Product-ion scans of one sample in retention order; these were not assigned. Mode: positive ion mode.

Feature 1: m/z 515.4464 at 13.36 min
257.2838,4.58
284.2434,4.95
347.2000,4.44
395.2682,100.00
396.3192,22.95
411.2984,7.43
435.2894,24.78
436.2408,7.28

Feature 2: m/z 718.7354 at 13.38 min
350.2324,8.12
390.1602,10.68
401.0541,4.35
406.0861,5.66
419.0733,11.32
673.3461,5.60
683.2704,13.68
684.2599,4.93
699.3248,19.96
700.2736,5.59
701.2776,100.00
702.2601,32.91

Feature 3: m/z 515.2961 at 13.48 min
256.2665,28.05
257.1207,34.57
283.2259,29.91
284.2584,38.89
395.2632,72.85
405.0030,33.98
406.2060,25.76
422.4044,100.00
435.3329,40.38
455.2021,37.84
469.4237,33.15
477.2153,39.06
479.2961,25.90
487.2445,26.71
491.2646,27.34
495.2753,54.10
496.1907,37.45
496.4382,67.33
497.3286,85.84
498.2831,77.00
499.2286,29.79
506.2195,27.54

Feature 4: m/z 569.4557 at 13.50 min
257.1036,27.64
287.1370,24.38
327.1572,20.83
371.1344,34.96
383.2255,23.88
388.2138,37.84
401.0523,15.58
457.1142,57.76
458.1208,14.60
469.2420,19.10
481.3318,15.50
489.1889,13.32
491.2033,100.00
513.1768,68.80
514.1608,22.33
524.3854,18.80
549.2727,41.36
549.4998,18.16
550.4404,45.83
551.3324,75.00
552.2877,31.27
553.2174,17.44

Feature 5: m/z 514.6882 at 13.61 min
240.2660,22.27
241.2474,4.66
422.5057,100.00
423.4882,33.01
424.5204,5.01

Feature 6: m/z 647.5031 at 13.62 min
235.0553,11.57
290.9610,7.17
313.0927,9.78
329.1444,18.76
347.1254,11.60
385.1916,39.04
386.1277,7.50
441.2436,100.00
442.1761,20.00
479.1828,7.26
591.2542,47.51
592.3252,20.26
599.4028,8.48
600.3866,7.14
601.1927,10.10
611.2959,6.76
613.2260,6.65
628.3617,5.83
629.2495,33.35
630.2095,7.03
630.4413,7.96
645.4271,10.81

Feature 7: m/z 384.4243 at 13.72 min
216.0420,38.48
217.0574,5.86
230.0666,5.22
244.0597,13.65
258.0597,10.37
272.1410,7.35
296.1221,7.14
300.1088,4.28
366.1481,100.00
367.1582,24.43

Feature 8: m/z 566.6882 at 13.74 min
220.9911,5.91
244.0842,5.95
285.0845,4.21
341.2843,71.19
342.3218,16.43
356.3973,5.30
356.9516,4.31
359.1870,5.06
387.1727,100.00
387.6817,22.13
387.8948,5.41
388.1854,12.09
419.1195,5.57
436.3032,5.52
507.2025,7.54
525.2439,5.92
549.3547,4.06
550.2766,10.95
550.7565,7.64
551.3357,47.29
558.0856,15.08

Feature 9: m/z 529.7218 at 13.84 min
214.9616,26.25
348.2412,30.71
350.0221,38.13
387.3611,45.29
392.4279,43.63
400.3576,46.07
440.2412,27.64
452.0994,30.25
475.2405,45.14
482.2421,28.03
483.2421,45.65
484.5536,25.07
485.2361,100.00
490.1154,25.10
495.2719,40.62
507.2848,41.50
509.0406,26.03
510.4680,25.46
511.2928,31.98
512.3201,83.15
515.9396,51.90
522.2094,39.97

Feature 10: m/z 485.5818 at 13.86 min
152.0532,22.69
255.0578,100.00
313.0860,12.38
341.1957,19.32
398.7112,20.92
438.1519,11.94
439.2561,18.73
440.4206,14.95
441.2914,15.19
444.3076,15.70
445.0695,25.20
445.9995,26.90
464.3358,10.80
465.2845,36.45
466.1366,16.52
466.4596,25.44
468.2123,15.76
477.0708,12.18
480.6893,23.03
481.3629,45.09
482.4020,11.99
483.2587,41.70

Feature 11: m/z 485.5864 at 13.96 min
271.1202,19.36
272.7696,19.93
295.1357,16.87
330.1830,19.87
343.1887,18.66
355.1439,18.43
401.3343,15.71
412.3517,14.48
425.0327,20.74
427.3190,17.69
429.3343,24.17
439.2284,32.47
440.1198,22.71
441.0689,28.64
445.0399,100.00
462.2184,13.78
464.1595,16.22
464.4433,13.11
466.0816,28.27
466.3695,39.97
467.3698,34.50
468.3306,20.07

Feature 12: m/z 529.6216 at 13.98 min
173.0954,22.35
243.2299,22.86
270.2809,65.19
271.2312,98.19
272.3203,33.01
275.1852,24.65
300.2576,25.54
349.1155,27.08
371.1972,19.54
388.1050,24.52
389.1465,23.93
413.2242,25.37
469.3792,20.64
483.0774,22.58
485.3454,24.15
487.4442,26.46
488.4842,23.55
492.4853,21.45
510.3988,58.98
511.3423,100.00
512.3174,46.92
513.3992,35.33

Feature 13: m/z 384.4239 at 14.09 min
216.0233,40.62
217.0694,8.11
230.0849,4.79
244.0193,13.72
258.0641,14.79
272.0953,6.67
296.0955,7.51
300.0792,5.14
366.1407,100.00
367.1578,20.14

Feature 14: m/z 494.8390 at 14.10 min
242.1965,6.52
270.2785,100.00
298.3242,13.32

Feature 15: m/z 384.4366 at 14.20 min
216.0246,42.09
217.0373,5.72
230.0238,6.74
244.0517,16.20
258.0438,12.12
272.0953,4.15
296.0776,4.44
300.0533,6.12
366.1424,100.00
367.1437,19.73

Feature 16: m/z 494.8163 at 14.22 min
137.9282,8.56
214.9907,9.26
255.0934,18.20
270.2792,100.00
277.2255,12.52
283.0794,14.03
353.1222,8.29
364.3060,10.08
367.0791,9.24
395.3340,9.25
423.5168,12.52
443.4213,6.98
449.2011,11.82
453.0828,8.32
453.2374,7.10
454.1448,8.57
459.2540,11.47
461.3117,9.67
474.8584,7.34
475.3136,23.49
476.3325,65.23
477.2933,43.51

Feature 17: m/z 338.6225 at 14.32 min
109.1341,6.76
121.1004,5.75
134.1149,29.91
135.1652,13.82
149.1296,11.76
163.1191,16.08
165.1573,5.15
177.1328,9.80
191.1818,8.66
205.1732,8.09
212.1058,5.54
219.1678,9.51
226.2394,14.44
233.1380,6.25
247.2414,10.52
267.1051,13.38
275.1358,7.20
279.2350,5.11
303.2796,87.94
304.2258,11.18
321.2689,100.00
322.2869,21.31

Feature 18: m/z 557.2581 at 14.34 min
185.0882,14.44
218.1157,15.98
289.0222,15.61
299.2806,37.48
301.1949,14.32
359.1793,20.02
364.0268,18.19
371.1549,25.24
398.2414,13.51
451.4177,18.95
507.5847,14.27
511.2741,30.25
513.3083,21.11
521.4398,55.18
522.3887,30.66
531.0225,18.85
537.2639,27.25
538.3304,35.28
539.0978,22.66
540.3514,49.66
547.3656,17.59
555.3589,100.00

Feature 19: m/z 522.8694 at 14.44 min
268.1685,6.05
270.3047,89.21
281.2409,6.96
298.3157,100.00
299.3223,17.03
308.1589,5.75
419.0386,4.59
465.0404,17.52
499.6622,5.00
500.9770,14.76
501.3615,11.72
501.8590,5.22

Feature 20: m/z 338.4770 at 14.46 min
109.0850,8.53
121.0895,9.45
123.1473,9.44
125.1230,4.49
149.1017,14.98
163.1382,6.47
165.1035,5.61
170.1305,4.78
177.1458,9.19
191.1913,10.13
205.0789,6.91
219.2406,6.42
226.2243,6.52
240.1611,5.49
283.1012,5.82
296.3015,5.02
303.2851,100.00
304.2551,15.53
321.2814,93.31
322.2477,15.81

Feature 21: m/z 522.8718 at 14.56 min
270.2922,100.00
271.2377,19.60
297.1451,21.28
298.3092,75.24
419.2090,18.04
464.9780,61.47
465.3766,47.34
477.2659,27.29
499.1416,20.43
499.9812,24.18
500.4106,34.52
500.9865,50.54
501.4236,48.85
501.9880,74.66
502.4542,17.61
502.7167,19.81
502.9796,30.49
503.3411,22.14
504.5588,17.18
505.2693,36.60
506.3506,16.85
507.4411,24.98

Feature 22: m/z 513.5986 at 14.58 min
196.1585,20.31
271.2067,15.61
283.1986,14.43
307.1924,15.97
327.1276,24.95
382.0875,14.98
428.1160,46.34
436.1884,28.30
453.1928,14.45
454.2980,26.68
456.1866,20.34
456.4064,17.68
467.0479,26.03
472.2322,17.72
477.2247,15.56
479.3678,100.00
494.3802,30.42
495.0436,17.55
495.2906,19.58
496.3518,36.55
497.3552,14.29
511.3909,14.42

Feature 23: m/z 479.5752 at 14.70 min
195.0502,9.31
197.1042,100.00
215.1064,6.11
217.2655,6.78
266.2344,7.52
283.1450,9.77
332.8975,5.75
349.3030,5.83
374.7726,9.42
408.2692,5.59
422.3819,6.60
424.1865,8.88
435.1910,9.20
437.3030,6.06
440.8460,7.64
445.4281,6.68
459.3344,5.73
460.3945,12.33
461.0399,13.98
461.2285,14.22
462.0221,7.51
463.3729,9.70

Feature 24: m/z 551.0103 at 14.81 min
296.2107,4.10
298.3302,100.00
299.2307,23.23
300.2560,4.11
341.2822,6.08
491.3043,8.66
516.3415,4.62
535.2768,59.03

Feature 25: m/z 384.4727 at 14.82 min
216.0468,45.46
217.0490,5.72
230.0633,8.82
244.0435,15.10
258.0739,10.76
272.1064,4.71
296.0812,6.85
300.0813,6.59
366.1651,100.00
367.1466,21.39

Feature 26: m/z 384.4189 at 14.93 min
216.0156,46.83
217.0458,4.43
230.0408,6.32
244.0503,14.05
258.0819,10.41
272.0650,4.16
296.0754,7.32
300.0963,7.68
366.1363,100.00
367.1369,26.93

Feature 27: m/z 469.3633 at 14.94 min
256.9594,36.84
269.1162,35.28
283.1501,33.96
299.7405,30.08
301.0919,36.43
302.1778,27.69
328.3344,40.67
329.1156,27.34
335.2681,26.71
339.1547,60.74
356.2873,31.30
377.2657,58.84
378.8655,33.54
386.7058,36.43
407.8972,25.76
413.0910,100.00
426.7094,82.28
427.7093,27.76
439.3599,33.33
451.2939,33.28
455.3344,25.61
467.4114,60.99

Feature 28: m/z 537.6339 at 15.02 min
197.1548,9.92
213.0597,4.88
255.1123,100.00
256.0969,10.66
491.3447,6.90
497.2152,22.90

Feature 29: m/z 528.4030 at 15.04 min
146.9279,26.07
152.0220,26.86
161.1679,30.10
163.1421,31.08
174.0218,34.40
184.0127,52.59
210.1092,33.72
270.2186,33.57
315.1782,66.55
326.3358,30.40
392.0843,28.39
436.2416,29.96
445.0537,28.86
452.3289,67.77
470.3606,100.00
481.1436,31.86
487.3648,26.07
492.3974,62.26
509.3005,40.92
510.1121,32.10
510.4619,88.13
511.2095,34.89

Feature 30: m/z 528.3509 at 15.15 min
217.1266,19.37
255.1430,74.90
256.0828,60.64
257.1316,18.32
283.2162,49.51
327.1665,73.14
328.1417,29.91
399.2765,16.39
450.3452,15.91
451.3451,23.29
452.4077,18.49
455.2525,20.18
484.2505,16.75
487.3822,29.30
491.3010,100.00
492.3254,51.66
508.3592,24.56
509.1585,53.03
510.3260,40.11
511.3457,51.17
512.5419,15.95
526.4420,22.89

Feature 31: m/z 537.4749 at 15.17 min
178.0303,6.79
197.0173,12.47
211.0999,6.19
213.0761,10.88
227.0356,8.06
255.0871,100.00
256.0859,18.69
320.9908,7.93
340.2422,9.86
409.2754,9.34
412.2936,6.58
479.1470,6.19
491.2080,8.67
491.3918,6.93
493.3089,16.14
497.1665,10.95
505.2594,6.14
508.2718,9.16
513.7454,6.43
518.4312,44.46
518.9523,16.52
520.3654,17.53

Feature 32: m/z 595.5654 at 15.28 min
255.0889,24.66
271.1357,10.98
313.1605,100.00
314.1672,8.70

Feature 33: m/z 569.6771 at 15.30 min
255.1037,22.14
271.0660,14.33
313.1514,75.49
314.1523,9.49
371.1639,18.87
377.2181,8.20
401.0042,19.42
413.1099,13.49
414.0954,10.42
425.4333,8.11
457.0883,48.75
458.0737,16.19
469.1564,11.85
510.3339,13.56
513.1160,100.00
514.1232,29.93
522.5333,8.51
535.2800,24.50
538.2943,14.28
550.3481,12.48
551.3305,12.46
553.3226,12.60

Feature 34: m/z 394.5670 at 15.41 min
134.0944,100.00
135.1550,9.89
282.1753,6.70
322.2014,24.48
323.2120,35.06
324.2267,6.12

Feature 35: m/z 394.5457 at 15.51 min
134.0842,100.00
135.0399,8.53
199.0996,4.81
267.1350,11.13
268.1087,41.31
269.1423,19.90
282.1737,8.62
309.1379,4.15
322.2043,30.52
323.2313,37.84
324.1920,8.04
335.2266,4.62

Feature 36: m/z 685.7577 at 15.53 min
195.9280,52.93
347.1783,36.99
405.1835,100.00
414.3674,31.54
429.3970,44.87
429.9331,50.98
453.3030,46.17
475.0845,63.28
492.5533,52.73
515.2211,79.93
516.3163,92.97
616.4786,41.58
636.3030,44.48
640.2289,65.58
647.1800,53.61
648.4282,55.08
649.2854,38.35
650.3657,74.12
654.4595,41.72
668.3215,55.08
682.4747,46.63
683.4230,78.22

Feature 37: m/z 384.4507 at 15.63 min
216.0265,42.58
217.0064,5.04
230.1028,6.58
244.0644,15.71
258.0666,13.87
296.1176,5.90
300.0478,7.73
366.1701,100.00
367.1577,27.49

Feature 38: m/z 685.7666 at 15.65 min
234.9923,21.73
347.2283,22.74
387.1155,19.27
428.9151,45.43
429.1664,100.00
431.2180,84.86
441.3343,30.79
476.9615,21.62
513.3018,35.13
515.1171,25.05
515.3662,32.03
540.4281,18.27
543.4282,27.34
551.1473,44.41
599.3344,29.10
613.1818,18.05
613.4731,25.66
616.5505,22.35
638.0219,25.10
641.3567,20.03
668.2578,44.51
669.8971,23.30

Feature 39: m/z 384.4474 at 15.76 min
216.0216,42.24
217.0102,6.67
230.0182,6.70
244.0508,14.29
258.0725,11.00
272.0591,4.39
296.0867,6.30
300.0815,5.79
366.1320,100.00
367.1287,21.51

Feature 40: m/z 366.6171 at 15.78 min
200.0512,8.71
216.0164,85.40
217.0290,9.06
230.0388,62.89
231.0119,8.96
244.0434,14.88
256.0963,4.26
258.0517,9.78
270.0001,6.79
272.0566,4.28
279.0908,5.65
282.0276,9.94
284.0824,14.47
296.0630,100.00
297.0634,15.15
350.1591,6.19

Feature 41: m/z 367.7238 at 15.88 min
200.0461,12.52
203.9648,8.70
215.9860,95.90
217.0438,11.76
228.0654,12.65
230.0267,80.81
231.0682,13.88
242.0587,9.19
243.0537,5.67
244.0392,29.25
255.9890,6.13
258.0569,15.23
267.1018,7.87
279.1320,5.32
282.0956,18.85
284.0725,22.36
296.0551,100.00
297.1385,12.08
298.0561,5.93
310.0727,7.37
312.2709,56.45
350.1193,58.30

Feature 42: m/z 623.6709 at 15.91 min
277.1779,20.83
300.9818,19.49
367.2764,32.59
381.2567,26.44
395.2831,64.84
399.3000,18.84
423.1834,37.62
425.1482,82.47
519.4584,100.00
520.4098,20.40
529.4869,25.51
531.2881,19.71
547.4968,99.51
567.1487,21.42
587.4822,34.13
588.2346,20.97
589.3218,25.71
604.4537,45.14
606.2320,18.63
607.3036,45.61
607.4427,21.47
621.3968,22.88

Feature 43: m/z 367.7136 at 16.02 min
200.0023,15.62
216.0134,94.24
216.9841,11.25
228.0579,16.53
230.0346,65.67
231.0839,8.99
242.0798,8.94
244.0376,30.40
258.0637,11.26
267.0939,9.86
268.0358,6.32
272.0743,6.86
280.0823,6.98
282.0811,15.36
284.0706,13.53
286.0717,7.33
296.0837,100.00
297.0473,25.90
298.1314,6.64
310.1110,6.95
350.1378,52.73
351.1157,8.84

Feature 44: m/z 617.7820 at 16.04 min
269.2600,4.51
283.2117,10.69
289.2642,4.56
317.2845,7.83
335.2444,4.74
337.1905,5.87
351.2077,4.90
353.2268,6.73
435.2472,5.27
466.3322,5.05
468.2567,4.93
519.3414,6.67
525.4293,11.15
533.3976,6.07
534.3364,5.53
543.4346,11.37
547.2686,9.60
581.2949,8.39
582.3054,4.99
599.4302,100.00
600.4316,36.47
601.3677,13.22

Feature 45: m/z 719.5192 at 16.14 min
199.9817,5.48
228.0765,4.22
280.0729,4.06
350.1440,22.05
351.1644,4.89
368.1598,100.00
369.1759,15.95

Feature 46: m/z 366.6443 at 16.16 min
200.0113,8.58
204.0620,6.05
212.0269,5.47
216.0124,81.69
217.0297,12.77
230.0521,66.50
231.0663,4.16
244.0385,22.35
258.0782,10.51
267.1030,6.81
270.0385,8.64
272.0529,5.15
279.0597,4.25
282.0585,17.33
283.0242,5.80
284.0477,15.58
286.0814,4.22
296.0586,100.00
297.0833,14.92
310.1351,5.73
348.1801,4.91
349.1838,7.56

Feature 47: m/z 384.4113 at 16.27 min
216.0203,49.32
217.0447,8.76
230.0071,6.49
244.0818,16.98
258.1051,14.94
272.0807,6.33
296.0643,9.34
300.0763,6.27
366.1475,100.00
367.1468,25.44

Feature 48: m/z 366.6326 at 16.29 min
200.0296,8.12
204.0038,6.81
216.0047,95.17
217.0266,9.99
230.0352,69.19
231.0796,6.31
242.0307,5.66
244.0061,20.58
245.0219,7.90
258.0894,5.98
267.0884,8.09
268.0204,4.52
270.0478,5.93
272.0826,4.16
279.0999,4.64
282.0541,13.87
284.1198,20.03
296.0583,100.00
297.0815,14.33
310.1044,5.20
348.1306,4.77
350.1785,7.37

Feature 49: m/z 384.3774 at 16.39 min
216.0240,39.87
217.0476,5.72
230.0672,8.83
244.0757,16.63
258.0450,11.43
272.0688,4.69
296.0876,5.92
300.0854,5.09
366.1653,100.00
367.1596,24.29

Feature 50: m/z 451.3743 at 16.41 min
130.0495,10.08
149.1426,11.00
172.1098,16.09
200.0428,100.00
205.1447,15.01
239.0354,41.48
248.0242,13.40
270.2437,9.88
311.2698,9.59
338.2447,17.33
354.9595,9.63
356.2102,9.43
378.4553,12.14
394.2756,20.06
399.4157,18.08
403.9308,9.94
407.1945,37.87
431.2467,11.32
432.3709,12.15
434.2382,12.27
434.4366,9.53
435.1737,19.63

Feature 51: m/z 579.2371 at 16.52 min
237.0517,13.13
253.0275,24.79
265.0598,14.29
295.1259,83.35
324.2609,22.12
368.1288,10.08
405.1341,16.48
510.4006,18.86
519.3534,18.19
521.3022,17.02
534.1510,10.46
534.4352,19.96
535.0177,20.64
535.3433,100.00
536.3636,27.81
544.2480,12.46
559.4119,20.48
560.4203,12.72
561.4611,17.57
562.4443,27.59
567.3658,12.13
577.3262,62.06

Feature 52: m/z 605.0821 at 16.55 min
176.9422,24.26
236.8351,34.59
255.2014,50.29
265.1346,28.10
303.2453,24.01
321.1495,43.95
323.0760,25.98
352.3562,24.43
368.2666,25.51
397.1231,26.03
489.2242,40.92
530.3979,30.62
535.4105,25.17
557.2573,27.76
559.1227,30.54
559.4995,43.16
571.4940,24.41
572.2592,38.89
577.3663,27.08
586.5554,59.86
587.3989,100.00
603.4296,74.95

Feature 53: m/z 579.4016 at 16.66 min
239.1317,15.88
265.2747,28.49
280.2114,16.02
295.1577,74.90
297.0631,70.26
323.1268,22.36
337.2384,16.47
349.1158,19.63
405.1787,35.89
408.9605,16.30
463.3361,45.09
495.2566,20.06
519.3058,19.02
521.3448,62.40
531.9318,18.80
533.4066,22.19
535.2434,25.15
560.1849,28.47
562.3840,47.61
568.3346,19.56
575.2537,51.22
577.3333,100.00

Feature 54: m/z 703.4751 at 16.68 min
209.0844,22.67
350.0783,100.00
362.8052,30.54
364.0130,33.89
365.1782,26.49
389.0843,24.07
417.2743,29.37
419.9019,24.54
495.3342,31.32
554.2717,24.05
559.8981,21.80
563.4501,26.15
569.3505,49.73
577.2168,27.12
587.2096,27.20
655.5208,28.69
656.3035,28.91
658.6476,25.63
668.3891,36.72
683.3080,21.83
684.2680,22.91
693.9406,27.61

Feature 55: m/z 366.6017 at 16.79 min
199.0139,5.45
200.0394,7.33
204.0662,7.03
216.0313,98.39
217.1085,9.99
230.0325,69.82
231.0725,12.74
244.0231,23.29
245.0405,4.21
258.0821,7.45
265.0410,4.53
267.1033,4.09
268.0871,4.13
282.0685,18.76
283.1138,5.60
284.0898,11.86
296.0539,100.00
297.0880,21.92
350.1027,4.32

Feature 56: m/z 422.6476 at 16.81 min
134.1013,13.82
148.0947,14.54
195.0852,4.72
322.1797,9.29
336.2216,100.00
337.2434,25.37
350.2938,12.89
351.2398,5.65

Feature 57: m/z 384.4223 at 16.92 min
215.9929,41.50
217.0388,5.55
230.0788,6.06
244.0466,16.58
258.0696,12.73
272.0844,4.97
296.0586,7.45
300.0237,4.96
366.1411,100.00
367.1519,27.25

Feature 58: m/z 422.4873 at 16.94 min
134.1030,5.78
148.0639,10.58
195.0708,8.97
322.1981,12.10
336.2137,100.00
337.1688,37.35
338.2518,4.52
350.2498,10.94
351.2135,7.06
377.0296,7.73

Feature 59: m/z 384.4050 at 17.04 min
216.0275,40.84
217.0286,6.03
230.0245,10.50
244.0781,13.65
258.0709,11.69
272.0948,6.73
296.0797,4.48
300.0396,5.13
366.1494,100.00
367.1452,21.24

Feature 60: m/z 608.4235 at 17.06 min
261.0843,44.14
266.9665,30.74
280.2094,30.13
321.1470,31.93
334.3030,50.29
345.2719,36.62
351.1779,40.33
354.9006,100.00
355.0593,73.00
368.1614,35.72
384.2102,41.67
392.2717,30.59
411.1779,34.11
468.1519,36.25
495.4610,62.70
496.2406,40.16
532.3683,44.09
561.8966,28.88
572.0533,34.57
590.4777,41.33
592.3657,26.64
606.6783,50.73

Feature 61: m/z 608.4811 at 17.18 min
200.0497,13.12
201.0730,27.93
268.8382,11.88
338.1195,11.74
351.1145,10.75
354.9926,100.00
393.3032,16.37
396.9365,10.85
463.2863,11.57
480.1487,16.02
495.2378,13.67
519.5031,11.06
546.2406,13.48
561.5295,13.62
572.3223,9.84
573.5457,14.67
577.0846,13.96
577.5138,14.38
589.3826,26.39
589.8633,14.56
590.4706,16.32
591.4960,10.22

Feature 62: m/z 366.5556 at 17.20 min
163.1490,4.26
200.0051,4.92
203.9921,7.40
216.0008,99.90
216.9682,9.59
230.0383,58.89
231.0008,8.31
241.9736,4.64
244.0626,23.97
258.0060,6.45
270.0742,6.56
282.0011,12.94
283.0444,5.31
284.0718,13.75
285.0339,5.34
286.0648,6.24
296.0440,100.00
297.0864,16.63
348.2948,8.30

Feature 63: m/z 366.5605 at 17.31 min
203.9603,5.75
212.0056,4.02
216.0231,86.33
217.0443,12.59
230.0292,65.92
231.0424,8.48
244.0106,23.63
258.0344,9.48
282.0768,20.39
284.0432,9.81
296.0609,100.00
297.0515,19.59
310.2158,4.24

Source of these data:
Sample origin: Fungi
Acquired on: amaZon X
Preparation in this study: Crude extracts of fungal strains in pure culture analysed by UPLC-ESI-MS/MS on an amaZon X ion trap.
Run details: method: UPLC-ESI-MS/MS, amaZon X; setting: root endosphere isolate; material: crude extract of pure fungal culture
Project: Metabolomics-based chemotaxonomy of root endophytic fungi - UPLC-ESI-MS/MS dataset
